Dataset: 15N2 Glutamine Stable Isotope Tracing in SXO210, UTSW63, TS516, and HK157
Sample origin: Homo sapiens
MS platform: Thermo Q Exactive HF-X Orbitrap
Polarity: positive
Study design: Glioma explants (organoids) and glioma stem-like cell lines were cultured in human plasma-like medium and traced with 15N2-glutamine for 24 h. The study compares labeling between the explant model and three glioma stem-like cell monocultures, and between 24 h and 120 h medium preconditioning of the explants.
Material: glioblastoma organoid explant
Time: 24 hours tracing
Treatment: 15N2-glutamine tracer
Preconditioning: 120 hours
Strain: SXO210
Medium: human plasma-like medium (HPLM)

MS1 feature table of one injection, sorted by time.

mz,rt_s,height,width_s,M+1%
168.065,379,6.1e4,8,-
236.148,379,4.3e4,16,-
138.066,379,4.3e4,36,-
212.153,379,3.5e4,19,-
296.101,379,3.4e4,27,-
178.143,380,2.7e5,13,13
133.031,380,9.3e4,9,-
124.039,380,5.7e4,46,-
271.142,380,5.6e4,10,-
112.895,380,3.3e4,20,-
229.118,380,3.3e4,13,-
82.052,382,7.3e4,14,-
206.139,382,6.9e4,21,-
232.201,382,4.4e4,9,-
96.922,383,5.2e4,29,-
98.976,383,4.1e4,10,-
151.096,383,4.1e4,14,-
190.071,383,3.6e4,19,-
452.319,383,3.6e4,15,-
165.050,384,9.1e5,6,-
131.117,384,4.1e4,6,-
138.091,384,3.7e4,19,-
112.099,385,5.6e5,8,-
126.102,385,4.1e5,49,-
98.975,385,6.4e4,22,-
82.065,385,5.7e4,13,-
181.023,385,5.1e4,13,-
101.060,385,4.3e4,28,-
189.159,385,3.9e4,6,-
231.133,385,3.8e4,16,-
333.333,385,3.4e4,15,-
160.901,386,7.7e5,41,-
208.990,386,5.8e5,61,8
161.164,386,3.5e5,17,-
164.128,386,1.8e5,44,-
306.189,386,9.4e4,10,-
136.096,386,8.0e4,9,-
218.174,386,4.2e4,12,-
285.610,386,3.9e4,21,-
426.294,386,3.6e4,9,-
329.005,386,3.5e4,16,-
181.032,387,9.6e4,7,-
76.039,387,8.4e4,14,-
372.828,387,4.9e4,12,-
206.066,387,4.8e4,50,-
76.076,387,4.1e4,12,-
195.120,389,7.1e4,22,-
113.103,389,3.8e4,15,-
206.991,390,9.8e5,63,8
205.998,390,1.2e5,30,-
234.133,390,1.2e5,8,-
104.016,390,4.9e4,19,-
287.243,390,4.7e4,29,-
96.928,390,4.3e4,15,-
371.117,390,4.3e4,15,-
334.920,390,4.0e4,24,-
228.006,390,4.0e4,10,-
99.091,391,1.2e5,13,-
73.076,391,6.8e4,10,-
225.042,391,6.7e4,20,-
195.122,391,6.1e4,13,-
290.267,391,5.0e4,26,-
202.969,391,3.7e4,41,-
116.070,392,5.1e5,3,-
316.079,392,6.2e4,33,-
309.125,392,5.1e4,9,-
119.978,392,4.6e4,20,-
424.853,392,3.2e4,8,-
104.992,393,5.4e5,65,-
353.115,393,2.6e5,10,26
179.994,393,4.6e4,46,-
134.081,393,4.6e4,13,-
94.045,393,4.4e4,20,-
297.099,393,4.3e4,16,-
408.879,393,3.7e4,15,-
147.076,394,8.2e5,10,-
120.101,394,1.4e5,10,-
120.966,394,8.6e4,39,-
181.023,394,8.2e4,14,-
372.185,394,7.8e4,13,-
212.088,394,6.5e4,15,-
74.108,394,6.4e4,6,-
181.073,394,5.2e4,33,-
114.104,394,5.0e4,13,-
141.005,394,4.8e4,27,-
122.547,394,4.4e4,17,-
129.066,394,4.2e4,35,-
215.099,394,3.3e4,8,-
400.892,394,3.2e4,13,-
194.117,396,1.1e6,33,-
204.123,396,3.7e5,5,-
200.893,396,1.0e5,28,-
224.127,396,9.8e4,19,-
103.123,396,9.4e4,10,-
196.003,396,6.5e4,41,-
184.144,396,5.7e4,17,-
214.098,396,5.2e4,14,-
210.133,396,4.7e4,37,-
136.086,396,3.8e4,14,-
165.966,396,3.4e4,12,-
138.055,396,3.3e4,10,-
166.086,396,3.3e4,6,-
305.302,396,3.2e4,10,-
181.033,397,9.8e4,23,-
116.093,397,6.6e4,13,-
306.079,397,6.3e4,9,-
252.143,397,4.9e4,15,-
212.037,397,4.1e4,38,-
420.317,397,3.6e4,36,-
183.024,397,3.4e4,27,-
72.081,398,1.7e5,10,-
152.056,398,1.3e5,9,-
207.992,398,9.1e4,52,-
118.083,398,8.9e4,12,-
223.058,398,7.1e4,19,-
94.065,398,6.7e4,8,-
255.064,398,6.4e4,6,-
228.231,398,6.1e4,34,-
222.083,398,4.0e4,16,-
467.099,398,3.8e4,10,-
438.377,398,3.7e4,10,-
250.177,398,3.7e4,20,-
322.054,398,3.5e4,6,-
272.160,398,3.3e4,21,-
77.849,398,3.1e4,12,-
165.050,399,1.0e6,14,-
70.065,399,7.7e5,7,-
130.108,399,1.4e5,26,-
284.097,399,1.4e5,8,-
146.081,399,7.1e4,10,-
433.329,399,4.4e4,27,-
219.018,399,4.1e4,8,-
282.118,399,3.9e4,12,-
244.190,399,3.7e4,19,-
231.143,399,3.5e4,17,-
147.112,399,3.3e4,13,-
196.117,399,3.2e4,38,-
72.081,400,8.6e5,9,3
78.956,400,4.9e5,66,-
270.147,400,1.4e5,6,-
230.185,400,1.3e5,15,-
185.021,400,1.2e5,48,-
70.066,400,1.2e5,9,-
212.100,400,9.4e4,12,-
187.107,400,6.0e4,10,-
160.034,400,5.4e4,7,-
229.117,400,5.3e4,20,-
229.154,400,5.2e4,15,-
104.070,401,5.6e5,26,-
146.925,401,7.3e4,42,-
186.995,401,5.5e4,30,-
224.062,401,4.6e4,24,-
117.067,401,3.9e4,7,-
197.000,403,1.1e5,7,-
206.027,403,3.2e4,10,-
196.952,403,3.2e4,15,-
112.050,403,3.1e4,8,-
360.957,404,6.4e4,27,-
342.908,404,5.0e4,33,-
104.016,404,4.1e4,16,-
387.148,404,3.9e4,24,-
181.036,404,3.2e4,14,-
241.154,405,5.0e4,14,-
452.319,405,4.6e4,14,-
388.126,406,5.5e4,29,-
167.081,406,4.5e4,14,-
326.934,406,4.0e4,23,-
261.087,407,2.1e5,10,-
155.154,407,5.1e4,10,-
84.911,407,3.9e4,34,-
144.065,407,3.1e4,10,-
203.138,408,9.1e4,12,-
118.089,408,6.9e4,12,-
299.042,408,6.4e4,8,-
141.065,408,4.0e4,6,-
274.909,408,3.9e4,37,-
152.070,408,3.8e4,15,-
212.152,408,3.7e4,14,-
277.060,409,1.3e5,6,-
283.068,409,1.0e5,9,-
212.101,409,7.6e4,8,-
231.022,409,5.2e4,24,-
292.174,409,5.0e4,8,-
161.092,409,4.9e4,7,-
211.969,409,3.2e4,5,-
118.122,411,9.4e5,15,-
164.091,411,5.0e5,10,5
297.158,411,1.1e5,10,-
160.108,411,1.0e5,6,-
233.914,411,7.3e4,23,-
102.066,411,6.7e4,12,-
110.071,411,5.8e4,34,-
166.054,411,4.7e4,7,-
204.159,411,4.5e4,6,-
125.090,411,4.2e4,9,-
287.243,411,4.2e4,14,-
426.986,411,3.7e4,10,-
143.081,412,8.9e4,14,-
142.097,412,3.2e4,6,-
178.107,413,3.7e5,7,-
